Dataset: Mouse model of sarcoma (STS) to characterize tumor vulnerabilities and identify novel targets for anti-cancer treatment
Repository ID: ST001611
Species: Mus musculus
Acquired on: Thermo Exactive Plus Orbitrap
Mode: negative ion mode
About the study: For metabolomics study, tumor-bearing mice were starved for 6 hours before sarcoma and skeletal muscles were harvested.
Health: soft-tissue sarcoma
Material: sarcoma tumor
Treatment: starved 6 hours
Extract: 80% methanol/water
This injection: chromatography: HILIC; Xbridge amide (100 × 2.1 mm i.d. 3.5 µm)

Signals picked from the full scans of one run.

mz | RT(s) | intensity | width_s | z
129.092 | 455 | 3.8e4 | 16 | -
377.060 | 455 | 3.7e4 | 6 | -
237.088 | 455 | 3.6e4 | 5 | -
185.112 | 455 | 3.2e4 | 16 | -
138.970 | 455 | 3.0e4 | 5 | -
259.011 | 455 | 2.9e4 | 5 | -
253.050 | 456 | 3.4e5 | 6 | -
152.002 | 456 | 2.9e5 | 6 | -
213.017 | 456 | 2.2e5 | 8 | -
580.049 | 456 | 1.8e5 | 5 | -
563.125 | 456 | 1.7e5 | 5 | -
471.071 | 456 | 1.6e5 | 5 | -
428.059 | 456 | 1.4e5 | 6 | -
278.529 | 456 | 1.2e5 | 5 | -
498.043 | 456 | 1.1e5 | 5 | -
281.059 | 456 | 1.0e5 | 6 | -
231.099 | 456 | 7.2e4 | 5 | -
175.036 | 456 | 5.5e4 | 4 | -
258.065 | 456 | 4.5e4 | 4 | -
441.106 | 456 | 4.3e4 | 5 | -
212.981 | 456 | 4.1e4 | 7 | -
468.033 | 456 | 4.0e4 | 5 | -
159.030 | 456 | 3.9e4 | 5 | -
145.062 | 456 | 3.1e4 | 12 | -
246.063 | 456 | 2.2e4 | 8 | -
473.082 | 457 | 4.0e5 | 5 | -
249.055 | 457 | 3.6e5 | 6 | -
693.123 | 457 | 2.9e5 | 5 | -
367.065 | 457 | 2.8e5 | 6 | -
475.098 | 457 | 2.8e5 | 6 | -
305.028 | 457 | 1.9e5 | 6 | -
336.051 | 457 | 1.5e5 | 5 | -
546.064 | 457 | 1.3e5 | 6 | -
175.072 | 457 | 1.0e5 | 5 | -
272.000 | 457 | 9.3e4 | 6 | -
143.108 | 457 | 8.9e4 | 23 | -
253.093 | 457 | 8.8e4 | 8 | -
223.082 | 457 | 6.2e4 | 5 | -
152.996 | 457 | 5.8e4 | 5 | -
202.003 | 457 | 3.9e4 | 6 | -
